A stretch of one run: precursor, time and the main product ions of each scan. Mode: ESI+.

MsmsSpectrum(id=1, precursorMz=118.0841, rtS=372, mz=np.array([118.0842, 118.1194, 117.0700, 117.0886]), I=np.array([999, 114, 53, 47]))

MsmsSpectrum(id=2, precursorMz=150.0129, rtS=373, mz=np.array([150.0132, 132.0016, 136.9954, 128.0148, 121.0770]), I=np.array([999, 327, 229, 81, 67]))

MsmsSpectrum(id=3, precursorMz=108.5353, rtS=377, mz=np.array([98.5118, 95.5115, 95.6640, 87.0026, 104.0139]), I=np.array([999, 142, 133, 114, 52]))

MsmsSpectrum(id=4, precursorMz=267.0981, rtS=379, mz=np.array([267.0957, 142.0257, 242.9818, 175.9969, 237.1388, 245.1371, 248.9397, 209.9426, 169.0485, 251.0057]), I=np.array([999, 126, 104, 101, 101, 101, 95, 92, 89, 79]))

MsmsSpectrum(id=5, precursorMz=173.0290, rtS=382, mz=np.array([150.0126, 132.0051, 122.0157, 161.0376, 149.9363, 82.0764, 152.0293, 97.0080, 130.0412, 167.0838]), I=np.array([999, 184, 161, 119, 100, 92, 92, 88, 88, 85]))

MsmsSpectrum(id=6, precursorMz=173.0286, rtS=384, mz=np.array([150.0126, 148.0168, 122.0080, 132.0031, 152.9801, 96.9941]), I=np.array([999, 135, 97, 72, 55, 47]))

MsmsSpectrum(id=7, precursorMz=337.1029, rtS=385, mz=np.array([337.1040, 294.9186, 276.8978, 308.9176, 292.9203, 316.8840, 249.1478, 335.2251, 219.0514, 312.9175]), I=np.array([999, 240, 175, 175, 119, 115, 106, 94, 81, 81]))

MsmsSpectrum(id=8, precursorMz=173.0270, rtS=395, mz=np.array([150.0134, 170.0396, 132.0030, 161.0357, 129.0463, 169.9464]), I=np.array([999, 242, 88, 88, 72, 57]))

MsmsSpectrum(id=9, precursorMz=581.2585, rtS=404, mz=np.array([581.2556, 579.2552, 479.9793, 465.3326, 393.8768, 337.8783, 438.5159, 514.6728, 522.7728, 337.0967]), I=np.array([999, 271, 189, 158, 140, 132, 128, 128, 121, 117]))

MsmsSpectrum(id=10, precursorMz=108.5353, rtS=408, mz=np.array([98.5114, 87.0038, 98.4962, 98.4472, 96.5051, 98.6059, 98.2293, 99.0615]), I=np.array([999, 204, 177, 172, 135, 130, 88, 79]))

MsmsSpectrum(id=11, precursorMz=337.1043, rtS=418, mz=np.array([337.1032, 237.9434, 310.0220, 268.8156, 335.1205, 299.9050, 310.9019, 316.0980, 301.0876, 319.0560]), I=np.array([999, 86, 84, 82, 82, 75, 75, 73, 61, 61]))

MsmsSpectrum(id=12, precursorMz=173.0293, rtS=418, mz=np.array([150.0138, 122.0173, 131.9966, 129.0674, 84.9611]), I=np.array([999, 161, 118, 98, 94]))

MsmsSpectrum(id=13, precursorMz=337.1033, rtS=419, mz=np.array([337.1029, 313.9095, 312.9223, 312.9028, 300.2154, 330.9144, 90.9690, 285.1613, 213.0611, 246.8779]), I=np.array([999, 215, 145, 118, 97, 91, 88, 88, 82, 79]))

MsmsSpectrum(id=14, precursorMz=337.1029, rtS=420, mz=np.array([337.1001, 304.3787, 308.9043, 310.9091, 319.9153, 254.8538, 315.8922, 260.9142, 178.9825, 267.9127]), I=np.array([999, 148, 126, 116, 116, 103, 100, 97, 90, 90]))

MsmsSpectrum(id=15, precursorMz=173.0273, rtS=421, mz=np.array([150.0117, 122.0185, 149.9389, 168.0219, 84.9577, 163.2054, 126.9871, 132.0730]), I=np.array([999, 317, 193, 188, 134, 104, 89, 79]))

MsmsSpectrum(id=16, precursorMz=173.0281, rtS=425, mz=np.array([150.0134, 122.0169, 142.9836, 133.0737, 131.0021, 160.9870, 170.0427, 90.9018, 143.9948, 131.9789]), I=np.array([999, 192, 184, 111, 104, 104, 104, 96, 96, 85]))

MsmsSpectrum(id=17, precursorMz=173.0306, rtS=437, mz=np.array([150.0121, 131.9978, 142.0503, 146.0247, 170.0324, 132.8833, 110.0606, 149.9319, 122.0242]), I=np.array([999, 158, 146, 130, 118, 77, 73, 69, 49]))

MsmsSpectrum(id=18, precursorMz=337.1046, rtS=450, mz=np.array([337.1051, 312.9043, 267.0565, 283.0693, 308.9164, 335.0970, 182.9933, 227.8949, 327.1062, 290.9063]), I=np.array([999, 156, 107, 97, 94, 94, 91, 91, 91, 88]))

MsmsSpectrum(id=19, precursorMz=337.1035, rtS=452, mz=np.array([269.9184, 312.9142, 179.0033, 263.8765, 318.2182, 335.2672, 330.9105, 294.9124, 147.1183, 318.8792]), I=np.array([999, 975, 767, 767, 767, 743, 720, 697, 651, 651]))

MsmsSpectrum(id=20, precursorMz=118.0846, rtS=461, mz=np.array([118.0865, 96.9951]), I=np.array([999, 44]))

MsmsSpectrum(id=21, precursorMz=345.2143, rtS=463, mz=np.array([345.2119, 233.0890, 251.0983, 318.9053, 272.9010, 120.9664, 321.9839, 159.0345, 268.9569, 193.0341]), I=np.array([999, 403, 178, 114, 111, 108, 105, 88, 85, 73]))

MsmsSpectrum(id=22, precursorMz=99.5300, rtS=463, mz=np.array([96.0081, 97.5231, 99.5306, 80.9723]), I=np.array([999, 999, 810, 783]))

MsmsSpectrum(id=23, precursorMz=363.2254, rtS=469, mz=np.array([98.9834, 113.1296, 330.2135, 310.9149, 349.2697, 324.3870, 361.2380, 116.9908, 185.0499, 278.8576]), I=np.array([999, 300, 146, 141, 133, 128, 128, 124, 124, 124]))

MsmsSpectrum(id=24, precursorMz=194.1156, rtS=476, mz=np.array([194.1147, 179.0459, 134.9788, 170.9374, 95.0091, 191.0592, 136.0471, 152.9969, 176.9708, 143.1037]), I=np.array([999, 214, 147, 143, 125, 112, 103, 85, 80, 54]))

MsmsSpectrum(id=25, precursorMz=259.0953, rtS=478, mz=np.array([259.0931, 229.0478, 244.0719, 254.9458, 252.9473, 216.9290, 253.9554, 155.0844, 230.0508, 203.0370]), I=np.array([999, 175, 169, 105, 101, 96, 79, 64, 62, 60]))

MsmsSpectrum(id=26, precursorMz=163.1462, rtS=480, mz=np.array([163.1461, 107.0833, 81.0686, 77.0372, 91.0518, 143.9564, 105.0283, 141.0718, 134.9408, 79.0446]), I=np.array([999, 584, 272, 122, 86, 72, 64, 64, 61, 50]))

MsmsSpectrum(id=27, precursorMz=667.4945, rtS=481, mz=np.array([345.2367, 346.2429, 243.1689, 349.1382, 125.0562, 81.0291]), I=np.array([999, 179, 155, 84, 71, 59]))

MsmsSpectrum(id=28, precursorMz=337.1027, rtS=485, mz=np.array([337.1043, 330.9313, 308.9059, 301.9687, 310.9000, 290.8993, 259.1093, 171.1871, 306.8953, 303.9615]), I=np.array([999, 206, 202, 178, 173, 165, 157, 107, 107, 103]))

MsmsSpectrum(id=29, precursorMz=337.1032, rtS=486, mz=np.array([337.1036, 272.8841, 304.9035, 308.9120, 273.1799, 276.8800, 161.0119, 201.1553, 303.8930, 309.8977]), I=np.array([999, 123, 114, 108, 93, 84, 81, 78, 78, 78]))

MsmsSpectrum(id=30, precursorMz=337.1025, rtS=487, mz=np.array([337.1038, 308.9175, 317.9376, 324.9503, 335.2943, 308.0865, 317.8859, 258.0133, 267.9219, 298.0757]), I=np.array([999, 210, 117, 100, 100, 92, 92, 89, 89, 89]))

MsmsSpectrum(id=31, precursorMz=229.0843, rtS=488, mz=np.array([229.0827, 175.0473, 208.0546, 213.0544, 204.9793, 205.0334, 118.9424, 131.0844, 168.0493, 183.0780]), I=np.array([999, 143, 120, 77, 73, 70, 66, 66, 58, 53]))

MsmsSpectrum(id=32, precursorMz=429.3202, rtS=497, mz=np.array([429.3176, 380.9402, 399.8279, 381.2644, 363.3457, 371.8945, 297.1306, 411.7360, 362.3690, 297.8953]), I=np.array([999, 105, 100, 98, 95, 95, 93, 90, 83, 80]))

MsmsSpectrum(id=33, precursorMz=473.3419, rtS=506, mz=np.array([473.3435, 395.8489, 136.0062, 376.0482, 331.8937, 213.7798, 447.9330, 347.8341, 201.1675, 367.1847]), I=np.array([999, 158, 129, 129, 125, 122, 115, 112, 109, 109]))

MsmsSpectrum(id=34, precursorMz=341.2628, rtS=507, mz=np.array([341.2657, 163.0792, 272.9214, 191.9350, 261.9107, 290.8812, 179.0140, 308.8871, 309.9418, 313.9101]), I=np.array([999, 351, 138, 127, 127, 119, 116, 116, 109, 109]))

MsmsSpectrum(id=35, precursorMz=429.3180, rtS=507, mz=np.array([429.3161, 339.9332, 366.8777, 386.8861, 390.3481, 371.0692, 406.1912, 189.0532, 293.2582, 382.3580]), I=np.array([999, 104, 100, 95, 93, 83, 81, 78, 78, 76]))

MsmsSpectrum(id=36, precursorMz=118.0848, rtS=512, mz=np.array([118.0844, 116.0351, 91.0536]), I=np.array([999, 60, 58]))

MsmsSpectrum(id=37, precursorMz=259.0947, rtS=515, mz=np.array([259.0933, 252.9424, 227.0699, 234.9408, 205.0512, 231.0602, 145.0651, 237.9421, 229.0551, 217.0378]), I=np.array([999, 276, 206, 160, 131, 131, 95, 93, 90, 88]))

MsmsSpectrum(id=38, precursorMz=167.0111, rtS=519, mz=np.array([84.9578, 162.0056, 143.9935, 125.9851, 102.9688, 125.9693, 142.1268, 80.9482, 133.9711, 85.0620]), I=np.array([999, 742, 485, 442, 246, 185, 159, 109, 98, 94]))

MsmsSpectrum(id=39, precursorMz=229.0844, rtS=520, mz=np.array([229.0832, 154.1148, 186.9801, 175.0373, 214.0613, 212.9531, 186.9572, 217.0653, 210.9274, 192.9603]), I=np.array([999, 73, 71, 63, 59, 57, 55, 54, 48, 46]))

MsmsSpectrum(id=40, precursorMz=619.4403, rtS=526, mz=np.array([619.4401, 378.8461, 469.1015, 381.8242, 472.8147, 530.7064, 616.4954, 596.4445, 360.7911, 344.8985]), I=np.array([999, 44, 41, 39, 38, 38, 38, 36, 35, 34]))

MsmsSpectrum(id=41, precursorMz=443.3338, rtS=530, mz=np.array([443.3300, 403.1892, 411.2227, 396.3676, 368.8687, 365.9542, 80.9490, 368.6818, 356.1868, 395.8091]), I=np.array([999, 101, 71, 70, 55, 54, 48, 48, 44, 44]))

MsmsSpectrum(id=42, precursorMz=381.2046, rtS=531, mz=np.array([381.2014, 339.1591, 326.1425, 322.8726, 269.1493, 298.9439, 163.9085, 312.3734, 353.2047, 296.1464]), I=np.array([999, 194, 117, 111, 108, 108, 106, 97, 97, 94]))

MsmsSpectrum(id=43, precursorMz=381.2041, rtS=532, mz=np.array([381.2010, 330.8784, 245.1136, 313.1283, 326.1487, 353.2101, 257.0778, 193.9413, 312.1642, 325.1444]), I=np.array([999, 198, 187, 168, 157, 150, 146, 142, 142, 135]))

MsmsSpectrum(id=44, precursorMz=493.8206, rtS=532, mz=np.array([493.8208, 310.6935, 413.2538, 242.1449, 279.1070, 367.2473, 464.4786, 479.8146, 485.3187, 487.8535]), I=np.array([999, 53, 42, 40, 39, 37, 37, 37, 37, 37]))

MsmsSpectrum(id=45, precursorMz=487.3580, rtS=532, mz=np.array([487.3611, 292.9007, 485.8275, 468.2734, 471.8447, 303.8399, 399.2856, 190.0560, 426.3250, 311.9072]), I=np.array([999, 253, 188, 114, 111, 108, 108, 105, 105, 102]))

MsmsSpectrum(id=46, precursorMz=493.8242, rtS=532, mz=np.array([493.8192, 367.2370, 401.4879, 480.3227, 323.6975, 306.1878, 340.9508, 307.1716, 451.8260, 209.9481]), I=np.array([999, 50, 35, 32, 31, 27, 26, 25, 25, 24]))

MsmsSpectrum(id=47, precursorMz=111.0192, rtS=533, mz=np.array([87.0025, 96.0068, 88.0248, 106.0120, 105.0137, 101.0057, 97.0223, 107.0124, 109.0161, 97.0072]), I=np.array([999, 701, 478, 447, 348, 261, 223, 186, 168, 155]))

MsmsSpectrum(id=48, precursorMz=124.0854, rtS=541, mz=np.array([124.0870, 109.0350, 100.0360, 84.9604, 97.0305, 113.9546]), I=np.array([999, 113, 98, 65, 65, 57]))

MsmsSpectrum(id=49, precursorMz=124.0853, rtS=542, mz=np.array([124.0851, 84.9591]), I=np.array([999, 106]))

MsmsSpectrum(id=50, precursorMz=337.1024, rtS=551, mz=np.array([337.1010, 310.9088, 291.3101, 323.3936, 292.9175, 308.9222, 289.9008, 329.9417, 235.0299, 243.0680]), I=np.array([999, 178, 163, 159, 154, 154, 125, 115, 101, 96]))

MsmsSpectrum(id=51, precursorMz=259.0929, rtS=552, mz=np.array([259.0941, 229.0499, 252.9518, 234.9562, 244.0752, 248.9298, 170.0709, 205.0452, 214.0586, 217.0560]), I=np.array([999, 459, 292, 131, 102, 102, 92, 77, 77, 77]))

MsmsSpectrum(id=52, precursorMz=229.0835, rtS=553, mz=np.array([229.0844, 211.0714, 161.0600, 107.0513, 115.9675, 175.0358, 217.0629, 224.9226, 204.9657, 163.9374]), I=np.array([999, 104, 87, 85, 85, 82, 78, 71, 66, 64]))

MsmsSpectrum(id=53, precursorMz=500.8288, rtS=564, mz=np.array([500.8272, 218.1141, 344.7096, 344.1605, 282.7636, 430.2833, 409.8140, 322.7122, 433.5095, 436.8783]), I=np.array([999, 63, 45, 44, 39, 38, 35, 31, 30, 30]))

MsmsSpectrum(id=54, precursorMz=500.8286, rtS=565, mz=np.array([500.8267, 373.7487, 297.6970, 492.8229, 317.2078, 398.8645, 330.9079, 430.2919, 340.2003, 347.8627]), I=np.array([999, 40, 32, 22, 22, 20, 19, 19, 18, 18]))

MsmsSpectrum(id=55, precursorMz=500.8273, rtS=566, mz=np.array([500.8276, 309.1926, 373.7423, 486.8188, 477.8162, 373.9431, 451.8607, 454.3439, 154.9858, 214.0941]), I=np.array([999, 92, 86, 79, 73, 68, 68, 66, 62, 59]))

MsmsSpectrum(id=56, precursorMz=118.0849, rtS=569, mz=np.array([118.0856, 76.9261, 106.9650]), I=np.array([999, 87, 56]))

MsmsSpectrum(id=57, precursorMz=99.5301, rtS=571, mz=np.array([97.0088, 87.0094, 89.0014, 88.0206, 88.0008]), I=np.array([999, 254, 242, 224, 103]))

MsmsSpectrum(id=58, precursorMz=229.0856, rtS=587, mz=np.array([229.0828, 175.0338, 206.0768, 213.0511, 214.0629, 135.1145, 141.1220, 109.0959, 176.9277, 178.9961]), I=np.array([999, 194, 176, 169, 119, 101, 101, 97, 97, 97]))

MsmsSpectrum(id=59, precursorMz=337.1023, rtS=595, mz=np.array([337.1039, 309.8892, 314.3840, 281.8758, 80.9463, 251.8958, 300.0691, 326.9258, 261.9107, 317.1400]), I=np.array([999, 222, 176, 129, 125, 117, 105, 105, 101, 101]))

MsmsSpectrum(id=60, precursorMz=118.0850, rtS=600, mz=np.array([118.0845, 76.9303, 116.0227]), I=np.array([999, 60, 54]))

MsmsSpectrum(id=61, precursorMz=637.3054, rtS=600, mz=np.array([637.3089, 581.2403, 525.1806, 337.0242, 393.0875, 582.2649, 394.0867, 338.0311, 426.3163, 526.1785]), I=np.array([999, 442, 328, 308, 215, 130, 118, 83, 81, 81]))

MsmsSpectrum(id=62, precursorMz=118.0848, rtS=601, mz=np.array([118.0848, 94.9459, 115.9628, 76.9332]), I=np.array([999, 44, 44, 26]))

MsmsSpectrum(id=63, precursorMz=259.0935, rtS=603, mz=np.array([259.0957, 189.0519, 252.9516, 257.2238, 254.9324, 205.0541, 255.9517, 257.2481, 146.0393, 90.9825]), I=np.array([999, 242, 224, 176, 170, 164, 152, 110, 104, 98]))

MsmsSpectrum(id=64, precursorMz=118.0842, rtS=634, mz=np.array([118.0847, 93.9575, 94.9426, 111.9547, 76.9319]), I=np.array([999, 37, 34, 32, 19]))

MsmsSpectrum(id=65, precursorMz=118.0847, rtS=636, mz=np.array([118.0843, 93.9534]), I=np.array([999, 42]))

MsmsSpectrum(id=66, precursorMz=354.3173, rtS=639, mz=np.array([354.3150, 313.2894, 332.2990, 329.8856, 330.8911, 331.3012, 323.8642, 331.3554, 331.8723, 352.2142]), I=np.array([999, 380, 239, 182, 162, 154, 142, 117, 109, 109]))

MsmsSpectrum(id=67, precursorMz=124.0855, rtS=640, mz=np.array([124.0854, 109.0249]), I=np.array([999, 26]))

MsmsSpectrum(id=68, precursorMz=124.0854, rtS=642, mz=np.array([124.0859, 97.0700, 102.9734, 116.9703]), I=np.array([999, 21, 20, 15]))

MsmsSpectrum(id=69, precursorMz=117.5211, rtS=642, mz=np.array([94.9440, 76.9332]), I=np.array([999, 440]))

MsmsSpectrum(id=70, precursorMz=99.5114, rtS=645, mz=np.array([97.0096, 88.0202, 79.0961, 74.9341]), I=np.array([999, 380, 211, 183]))

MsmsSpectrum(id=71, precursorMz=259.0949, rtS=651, mz=np.array([259.0933, 229.0512, 217.0433, 251.9034, 189.0935, 205.0374, 217.8710, 230.8918, 202.0559, 234.9449]), I=np.array([999, 314, 208, 179, 171, 139, 139, 139, 135, 114]))

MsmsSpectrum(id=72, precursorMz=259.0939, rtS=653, mz=np.array([259.0933, 189.0476, 205.0504, 229.0500, 177.0517, 236.8944, 252.9493, 212.8758, 213.0564, 230.0554]), I=np.array([999, 175, 172, 133, 98, 95, 92, 89, 86, 83]))

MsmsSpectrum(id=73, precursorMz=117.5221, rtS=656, mz=np.array([111.9530]), I=np.array([999]))

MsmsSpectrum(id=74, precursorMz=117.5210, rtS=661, mz=np.array([94.9414]), I=np.array([999]))

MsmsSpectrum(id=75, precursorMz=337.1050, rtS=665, mz=np.array([337.1029, 81.0707, 295.8561, 138.0526, 318.9447, 261.9817, 267.8935, 308.8986, 335.1845, 269.8980]), I=np.array([999, 137, 130, 84, 74, 67, 67, 67, 60, 57]))

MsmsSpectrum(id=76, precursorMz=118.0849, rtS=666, mz=np.array([118.0850, 76.9306]), I=np.array([999, 103]))

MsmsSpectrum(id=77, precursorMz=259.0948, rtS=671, mz=np.array([259.0926, 199.0651, 253.9059, 217.0480, 235.8235, 205.0472, 243.0676, 243.0989, 133.9718, 174.0303]), I=np.array([999, 261, 221, 169, 152, 135, 100, 100, 91, 91]))

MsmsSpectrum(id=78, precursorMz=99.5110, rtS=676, mz=np.array([99.5107, 97.0098, 88.0045]), I=np.array([999, 799, 764]))

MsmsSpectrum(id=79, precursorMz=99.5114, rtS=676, mz=np.array([99.5125, 97.0093, 88.0029]), I=np.array([999, 302, 155]))

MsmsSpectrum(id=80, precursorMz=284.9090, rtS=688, mz=np.array([261.8945, 233.8958, 279.8940, 262.8889, 280.9096, 260.8500, 226.9027, 195.8683, 251.9160, 229.8939]), I=np.array([999, 591, 584, 461, 338, 261, 238, 231, 231, 207]))

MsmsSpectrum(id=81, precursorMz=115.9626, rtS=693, mz=np.array([115.9632, 74.9384, 75.9334, 102.9391]), I=np.array([999, 220, 61, 34]))

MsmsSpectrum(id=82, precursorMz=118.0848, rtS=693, mz=np.array([118.0848, 76.9322, 101.0605, 94.9432]), I=np.array([999, 62, 39, 35]))

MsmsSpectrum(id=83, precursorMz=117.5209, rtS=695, mz=np.array([94.9412, 74.9359, 112.9551, 112.9421]), I=np.array([999, 908, 605, 575]))

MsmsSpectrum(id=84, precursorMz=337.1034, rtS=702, mz=np.array([337.1015, 97.0712, 168.8730, 313.8675, 156.9838, 290.8758, 308.8995, 271.2394, 270.8494, 335.1933]), I=np.array([999, 151, 132, 132, 118, 108, 104, 99, 94, 90]))

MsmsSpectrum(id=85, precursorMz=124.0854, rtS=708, mz=np.array([124.0849, 98.9015, 82.0272]), I=np.array([999, 12, 11]))

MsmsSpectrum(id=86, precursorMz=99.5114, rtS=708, mz=np.array([99.5127, 97.0079]), I=np.array([999, 932]))

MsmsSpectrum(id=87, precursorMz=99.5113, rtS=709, mz=np.array([99.5107, 97.0075, 80.2653]), I=np.array([999, 491, 160]))

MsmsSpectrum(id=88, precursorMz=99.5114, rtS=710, mz=np.array([97.0079, 99.5129, 96.6918, 96.9247]), I=np.array([999, 999, 148, 119]))

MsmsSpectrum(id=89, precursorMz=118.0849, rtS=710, mz=np.array([118.0852, 97.0134, 94.9422, 76.9337, 92.9327]), I=np.array([999, 58, 56, 35, 32]))

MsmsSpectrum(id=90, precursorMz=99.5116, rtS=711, mz=np.array([97.0097, 88.0016, 97.1097, 92.9479, 98.0079]), I=np.array([999, 423, 271, 206, 206]))

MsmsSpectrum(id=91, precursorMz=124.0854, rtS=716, mz=np.array([124.0854, 108.0662, 83.0585, 117.9578]), I=np.array([999, 13, 13, 10]))

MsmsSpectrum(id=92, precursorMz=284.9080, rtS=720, mz=np.array([261.8947, 279.9069, 263.8882, 243.8788, 116.9696, 235.8976, 233.8970, 251.9067, 264.8844, 268.2666]), I=np.array([999, 698, 360, 200, 171, 171, 152, 145, 130, 119]))

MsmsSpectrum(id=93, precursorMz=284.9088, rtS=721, mz=np.array([279.9054, 261.8911, 228.8941, 261.8516, 260.9944, 139.1131, 243.8898, 116.9739, 199.0562, 262.8779]), I=np.array([999, 395, 270, 189, 145, 141, 137, 129, 125, 121]))

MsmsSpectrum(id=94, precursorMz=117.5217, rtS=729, mz=np.array([76.9330]), I=np.array([999]))

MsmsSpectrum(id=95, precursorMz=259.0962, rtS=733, mz=np.array([201.0544, 160.1159, 208.8924, 253.9034, 122.0992, 233.9074, 243.9123, 159.0255, 241.0904, 244.0712]), I=np.array([999, 888, 777, 733, 688, 599, 599, 555, 555, 555]))

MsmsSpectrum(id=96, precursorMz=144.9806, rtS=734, mz=np.array([144.9795, 121.9655, 117.9597, 133.9743, 118.9663, 122.0590]), I=np.array([999, 667, 112, 108, 69, 47]))

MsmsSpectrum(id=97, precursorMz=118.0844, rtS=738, mz=np.array([118.0839, 76.9355, 75.0565, 94.9420]), I=np.array([999, 227, 55, 42]))

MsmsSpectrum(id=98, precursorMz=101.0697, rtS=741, mz=np.array([101.0698, 98.0098, 99.0059, 89.0031, 76.9312]), I=np.array([999, 153, 48, 35, 32]))

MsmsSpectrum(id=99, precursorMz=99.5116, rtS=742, mz=np.array([97.0083, 88.0041]), I=np.array([999, 248]))

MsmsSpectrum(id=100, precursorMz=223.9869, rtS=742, mz=np.array([200.9697, 161.9664, 184.9833, 201.9708, 82.9435, 156.9786, 140.9918, 143.9552, 182.9581, 179.9743]), I=np.array([999, 459, 267, 250, 228, 198, 140, 89, 76, 75]))

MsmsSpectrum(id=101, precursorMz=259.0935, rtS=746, mz=np.array([229.0486, 217.0450, 74.9337, 231.1017, 90.9728, 244.0691, 202.0285, 228.8947, 202.0537, 174.8978]), I=np.array([999, 698, 523, 476, 460, 396, 380, 380, 365, 349]))

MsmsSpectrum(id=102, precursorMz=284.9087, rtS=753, mz=np.array([261.8938, 279.9042, 233.9003, 210.8800, 243.8837, 234.9062, 280.9095, 248.9016, 228.8897, 263.8841]), I=np.array([999, 398, 297, 270, 237, 158, 158, 154, 135, 135]))

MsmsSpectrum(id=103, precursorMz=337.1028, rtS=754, mz=np.array([337.1023, 80.9468, 217.0458, 311.8735, 190.8794, 140.9616, 142.0663, 214.8541, 270.1320, 313.8704]), I=np.array([999, 108, 108, 108, 104, 100, 87, 83, 79, 79]))

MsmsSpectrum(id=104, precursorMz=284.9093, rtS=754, mz=np.array([261.8946, 263.8900, 279.9016, 228.8935, 192.8711, 183.0787, 210.8867, 230.8675, 281.9200, 251.9003]), I=np.array([999, 565, 383, 238, 230, 208, 179, 166, 149, 145]))

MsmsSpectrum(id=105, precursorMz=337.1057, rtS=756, mz=np.array([288.8550, 184.8946, 275.0732, 196.8589, 303.3163, 335.0990, 229.9510, 135.9691, 184.1670, 314.8773]), I=np.array([999, 582, 582, 541, 479, 479, 458, 437, 437, 374]))

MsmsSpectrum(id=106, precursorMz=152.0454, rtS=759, mz=np.array([152.0436, 132.8829, 124.0856, 121.0664, 112.0940, 136.0834, 110.0687]), I=np.array([999, 253, 174, 159, 152, 130, 94]))

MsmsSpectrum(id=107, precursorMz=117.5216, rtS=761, mz=np.array([116.9711, 117.9586, 117.0632, 117.8416, 117.9019]), I=np.array([999, 384, 224, 130, 130]))

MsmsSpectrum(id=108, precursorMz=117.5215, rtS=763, mz=np.array([76.9294, 112.9535]), I=np.array([999, 800]))

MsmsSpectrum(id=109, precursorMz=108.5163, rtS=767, mz=np.array([108.5172, 106.5376]), I=np.array([999, 810]))

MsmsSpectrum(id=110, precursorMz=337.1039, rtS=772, mz=np.array([337.1004, 270.8496, 320.1622, 282.0213, 314.8951, 308.8956, 288.8665, 277.2167, 232.8704, 335.2280]), I=np.array([999, 115, 109, 96, 93, 84, 81, 78, 75, 68]))

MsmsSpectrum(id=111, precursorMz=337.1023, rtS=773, mz=np.array([337.1016, 276.1483, 312.8741, 97.0995, 80.9487, 223.0722, 335.0536, 290.9888, 81.0695, 214.8769]), I=np.array([999, 159, 145, 136, 104, 95, 95, 91, 86, 86]))

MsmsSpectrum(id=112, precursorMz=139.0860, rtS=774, mz=np.array([118.9654, 116.9671, 123.0419, 81.0659, 126.9677, 80.9474, 137.0287, 115.9629, 121.0715]), I=np.array([999, 854, 527, 454, 436, 418, 363, 345, 291]))

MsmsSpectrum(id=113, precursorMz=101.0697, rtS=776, mz=np.array([101.0691, 98.0102]), I=np.array([999, 50]))

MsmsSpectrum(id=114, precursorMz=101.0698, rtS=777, mz=np.array([101.0699, 98.0079]), I=np.array([999, 133]))

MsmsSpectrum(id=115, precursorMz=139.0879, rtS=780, mz=np.array([139.0867, 126.9675, 110.0816, 99.0886, 116.9727, 123.0545, 122.0968, 118.9642, 125.9693, 111.0883]), I=np.array([999, 463, 221, 215, 201, 188, 181, 148, 148, 121]))

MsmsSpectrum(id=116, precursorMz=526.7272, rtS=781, mz=np.array([190.9012, 208.9127, 80.9447, 360.9930, 418.0347, 318.9264, 156.9857, 200.9043, 455.7305, 484.8088]), I=np.array([999, 226, 129, 99, 90, 81, 78, 75, 72, 69]))

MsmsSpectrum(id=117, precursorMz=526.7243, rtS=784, mz=np.array([190.9000, 208.9068, 523.5809, 361.2676, 523.7453, 206.9225, 391.2284, 192.9021, 236.0734, 320.8553]), I=np.array([999, 342, 152, 130, 119, 115, 115, 108, 108, 104]))

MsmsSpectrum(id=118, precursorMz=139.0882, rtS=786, mz=np.array([116.9679, 115.9640, 80.9467, 116.9484, 110.0515, 96.0507, 112.0736, 111.0911, 98.9588, 126.9671]), I=np.array([999, 894, 858, 596, 490, 438, 438, 421, 403, 315]))

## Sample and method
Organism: Citrus sinensis
Acquired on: maXis 4G
Preparation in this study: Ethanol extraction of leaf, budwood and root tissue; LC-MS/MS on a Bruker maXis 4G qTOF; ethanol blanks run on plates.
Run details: setting: orchard grove; extract: ethanol; strain: Parson Brown scion; genotype: rootstock Sour Orange; disease rating: 3; health: Sick; material: Leaf
Title: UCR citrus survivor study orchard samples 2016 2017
